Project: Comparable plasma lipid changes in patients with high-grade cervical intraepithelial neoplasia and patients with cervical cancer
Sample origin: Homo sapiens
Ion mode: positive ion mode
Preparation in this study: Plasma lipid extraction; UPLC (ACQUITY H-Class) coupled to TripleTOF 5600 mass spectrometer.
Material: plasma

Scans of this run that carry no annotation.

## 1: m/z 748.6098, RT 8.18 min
    ProductMz rel. int. (%)
---------------------------
     689.5529            22
     690.5513           100
     690.5624            74
     690.5698            86
     690.5884            29
     748.6031            48
     748.6147            55

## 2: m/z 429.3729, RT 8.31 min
    ProductMz rel. int. (%)
---------------------------
      59.0597             8
      59.0640            17
     165.0913            13
     429.3735           100

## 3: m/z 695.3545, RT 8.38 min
    ProductMz rel. int. (%)
---------------------------
      59.0620            13
     664.6716             9
     695.3458           100
     695.3607           100

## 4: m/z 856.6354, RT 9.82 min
    ProductMz rel. int. (%)
---------------------------
     798.5842            84
     798.6002            67
     856.6343           100

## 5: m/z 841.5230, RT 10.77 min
    ProductMz rel. int. (%)
---------------------------
     506.7780             5
     782.5810            10
     783.5852            20
     783.6327            15
     839.6390            10
     841.5151            65
     841.5234           100

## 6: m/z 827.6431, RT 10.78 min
    ProductMz rel. int. (%)
---------------------------
     760.5534            29
     760.5807            75
     760.5963            52
     769.5613            34
     769.5770            63
     769.6005            81
     769.6122            46
     818.6392            34
     827.6463           100

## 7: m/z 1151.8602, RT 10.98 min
    ProductMz rel. int. (%)
---------------------------
     760.5732            20
     761.5906            16
     810.5664            24
     810.5745            20
     810.6026           100
     810.6147            44
     810.6268            16
    1151.8430            24
    1151.8622            52
    1151.8718            36

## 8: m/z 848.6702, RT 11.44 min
    ProductMz rel. int. (%)
---------------------------
     790.5814            33
     790.5893            49
     790.6012            62
     790.6131            68
     790.6290            48
     848.6617            86
     848.6741           100

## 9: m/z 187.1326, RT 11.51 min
    ProductMz rel. int. (%)
---------------------------
      55.0625             5
      83.0863            10
      88.0231            15
     145.0905            10
     145.0939            20
     145.0974            25
     169.9631            10
     169.9668            15
     187.1306           100

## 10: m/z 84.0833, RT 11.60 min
    ProductMz rel. int. (%)
---------------------------
      56.0653             4
      84.0811           100
      84.0837            52
      84.0863            48

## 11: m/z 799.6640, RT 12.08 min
    ProductMz rel. int. (%)
---------------------------
     799.5171            25
     799.5411            49
     799.5690            34
     799.5770            25
     799.6249            60
     799.6329            46
     799.6489            75
     799.6609           100
     799.6689            56
     799.6769            35

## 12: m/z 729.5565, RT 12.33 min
    ProductMz rel. int. (%)
---------------------------
     128.1481             4
     128.1561             4
     144.1473             4
     265.2493             4
     339.2836             8
     391.2811             4
     392.2963             4
     393.2875             4
     729.5516            74
     729.5592           100

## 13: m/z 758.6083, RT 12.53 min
    ProductMz rel. int. (%)
---------------------------
      59.0609             6
     758.6063           100

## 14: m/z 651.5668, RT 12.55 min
    ProductMz rel. int. (%)
---------------------------
      59.0641            24
      59.0696             9
     547.8354             5
     547.9181             5
     563.9045             5
     611.7637             5
     634.5116             5
     651.5619            72
     651.5691           100

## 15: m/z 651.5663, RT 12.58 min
    ProductMz rel. int. (%)
---------------------------
      59.0619            23
      59.0695            19
      59.0902             4
     132.1339             4
     466.3397             4
     530.0736             4
     649.5428             8
     651.5609           100
     651.5681            82

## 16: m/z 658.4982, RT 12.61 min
    ProductMz rel. int. (%)
---------------------------
      59.0621            10
     175.0982            10
     354.2328            10
     462.1792            10
     496.3590            10
     497.3384            10
     508.9790            10
     526.9339            10
     571.3104            10
     658.4980           100

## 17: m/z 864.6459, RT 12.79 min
    ProductMz rel. int. (%)
---------------------------
     861.9380             6
     864.6447            88
     864.6572           100

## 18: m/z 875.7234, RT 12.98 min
    ProductMz rel. int. (%)
---------------------------
     788.5888            45
     788.5967            72
     788.6166            98
     788.6324            87
     875.7108           100
     875.7275            79

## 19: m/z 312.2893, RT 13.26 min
    ProductMz rel. int. (%)
---------------------------
      83.0849             6
     161.1305             6
     245.2202             9
     263.2282             6
     263.2351            12
     263.2489             9
     295.2612            24
     312.2855            94
     312.2905           100

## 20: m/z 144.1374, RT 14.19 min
    ProductMz rel. int. (%)
---------------------------
      60.0511            20
      84.0046            10
      84.9930            10
     102.0890            20
     102.0919            25
     102.0962            15
     102.9660            10
     126.0284            10
     144.1341            65
     144.1391           100

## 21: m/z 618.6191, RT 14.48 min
    ProductMz rel. int. (%)
---------------------------
      59.0621             4
     264.2589             8
     600.5939             8
     618.6147           100

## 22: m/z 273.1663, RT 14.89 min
    ProductMz rel. int. (%)
---------------------------
     157.1082            11
     213.1433            11
     214.9997            11
     215.0038            17
     215.0142            17
     231.1295            11
     273.1684           100

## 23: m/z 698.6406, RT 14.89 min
    ProductMz rel. int. (%)
---------------------------
      59.0598             5
     698.6398           100
     698.6473            81

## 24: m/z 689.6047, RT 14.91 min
    ProductMz rel. int. (%)
---------------------------
     689.4971            26
     689.5119            29
     689.5305            26
     689.5490            33
     689.5601            32
     689.5676            30
     689.5824            73
     689.5972            79
     689.6083            67
     689.6158           100

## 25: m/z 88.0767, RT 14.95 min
    ProductMz rel. int. (%)
---------------------------
      88.0760             1
      88.1104            17
      88.1118            49
      88.1131           100
      88.1144            97
      88.1157            49
      88.1171            23

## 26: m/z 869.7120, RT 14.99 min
    ProductMz rel. int. (%)
---------------------------
     869.6256            29
     869.6381           100
     869.6506            62
     869.6631            75
     869.6714            68
     869.6797            55
     869.6881            52
     869.6965            33
     869.7048            39
     869.7173            36

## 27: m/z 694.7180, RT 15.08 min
    ProductMz rel. int. (%)
---------------------------
      59.0597            10
      59.0706            10
     676.6646            15
     694.7115           100
     694.7227            80

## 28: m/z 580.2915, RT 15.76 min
    ProductMz rel. int. (%)
---------------------------
     301.1363            87
     301.1412           100
     302.1277            21
     302.1350            58
     302.1400            83
     302.1498            62
     580.2833            97
     580.2901            89

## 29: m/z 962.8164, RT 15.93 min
    ProductMz rel. int. (%)
---------------------------
     962.7471            26
     962.7778            47
     962.7910            36
     962.7997            63
     962.8085           100
     962.8260            73
     962.8392            90
     962.8480            79
     962.8743            31
     962.9795            26

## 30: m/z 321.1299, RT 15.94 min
    ProductMz rel. int. (%)
---------------------------
      59.0673             5
     262.9003            11
     263.0011            11
     263.0172            11
     321.1282            72
     321.1332           100

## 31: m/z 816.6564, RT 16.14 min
    ProductMz rel. int. (%)
---------------------------
     816.5809            19
     816.6011            51
     816.6172            74
     816.6254            96
     816.6375            96
     816.6496           100
     816.6657            56
     816.6779            33
     816.6899            22
     816.7021            33

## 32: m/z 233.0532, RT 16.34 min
    ProductMz rel. int. (%)
---------------------------
     132.0042            10
     156.0032            10
     173.0324           100
     174.9969            10
     233.0513           100

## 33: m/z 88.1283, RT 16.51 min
    ProductMz rel. int. (%)
---------------------------
      88.1105            15
      88.1118            50
      88.1132           100
      88.1145            85
      88.1158            35

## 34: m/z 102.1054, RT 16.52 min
    ProductMz rel. int. (%)
---------------------------
      58.0683            18
      60.0477           100
      60.0838            75
      74.0978            42

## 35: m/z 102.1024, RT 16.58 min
    ProductMz rel. int. (%)
---------------------------
      58.0683            21
      60.0487           100
      60.0838            85
      74.0965            44
      74.1014            32

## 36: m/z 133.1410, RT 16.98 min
    ProductMz rel. int. (%)
---------------------------
      86.0968             8
      86.0994            13
      86.1059             8
      87.0973            13
      87.1013            30
      87.1079             8
      88.0201             8
     133.1378           100
     133.1410            95
     133.1443            83

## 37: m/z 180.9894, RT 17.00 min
    ProductMz rel. int. (%)
---------------------------
     122.9650            40
     122.9697            70
     122.9791            50
     139.9661            30
     139.9962           100
     180.9928            80

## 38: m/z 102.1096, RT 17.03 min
    ProductMz rel. int. (%)
---------------------------
      58.0670            19
      60.0475           100
      60.0836            68
      72.0804            11
      74.0976            34

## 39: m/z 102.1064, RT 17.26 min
    ProductMz rel. int. (%)
---------------------------
      58.0692            23
      60.0474           100
      60.0836            69
      74.0963            34
      74.1000            44

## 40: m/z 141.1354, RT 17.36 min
    ProductMz rel. int. (%)
---------------------------
      57.0446             5
      57.0777             5
      83.0835             5
      84.0781             5
      84.0807            16
      84.0872            16
      84.0975             5
     141.1369           100

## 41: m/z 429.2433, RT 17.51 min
    ProductMz rel. int. (%)
---------------------------
      59.0597            10
      59.0662            15
     268.9994            10
     301.1386            10
     371.1722            10
     429.2441           100

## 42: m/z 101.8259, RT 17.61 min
    ProductMz rel. int. (%)
---------------------------
      58.0672            19
      58.0715            13
      60.0466           100
      60.0849            78
      74.0978            34
      74.1002            34

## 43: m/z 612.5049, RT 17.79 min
    ProductMz rel. int. (%)
---------------------------
     508.9557            24
     612.5006            88
     612.5076           100

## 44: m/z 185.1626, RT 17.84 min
    ProductMz rel. int. (%)
---------------------------
      84.0795            31
      84.0834            46
     167.9647            23
     185.1641           100

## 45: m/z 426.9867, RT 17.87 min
    ProductMz rel. int. (%)
---------------------------
     262.9762            20
     344.9651            20
     344.9783           100
     344.9835            65
     344.9914            75
     383.1879            15
     426.9845            60

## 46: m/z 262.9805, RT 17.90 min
    ProductMz rel. int. (%)
---------------------------
     104.9958            74
     132.1358            74
     132.1406           100
     142.9389            38
     164.9208            50
     204.9762            38

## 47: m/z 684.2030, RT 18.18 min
    ProductMz rel. int. (%)
---------------------------
     355.0805             5
     358.1061             5
     429.0797             5
     454.8081             5
     551.2854             5
     560.7771             5
     563.8125             5
     564.0675             5
     684.1974           100
     684.2085            90

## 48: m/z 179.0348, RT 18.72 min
    ProductMz rel. int. (%)
---------------------------
      59.0511            16
      59.0609            16
     100.9783            16
     103.9559            16
     120.0528            33
     120.9803            33
     136.0491            16
     179.0328           100

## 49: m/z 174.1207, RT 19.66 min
    ProductMz rel. int. (%)
---------------------------
      60.0444             6
      68.0517             6
     132.0773            11
     132.0854            17
     157.1312            17
     158.0837             6
     159.1086            11
     174.1234           100

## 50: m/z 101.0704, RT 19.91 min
    ProductMz rel. int. (%)
---------------------------
      55.0539            16
      55.0592            16
      55.0633            16
      56.9859            16
      59.0586            33
      59.0640            67
      59.0684            51
      60.0453            33
     101.0676            33
     101.0719           100
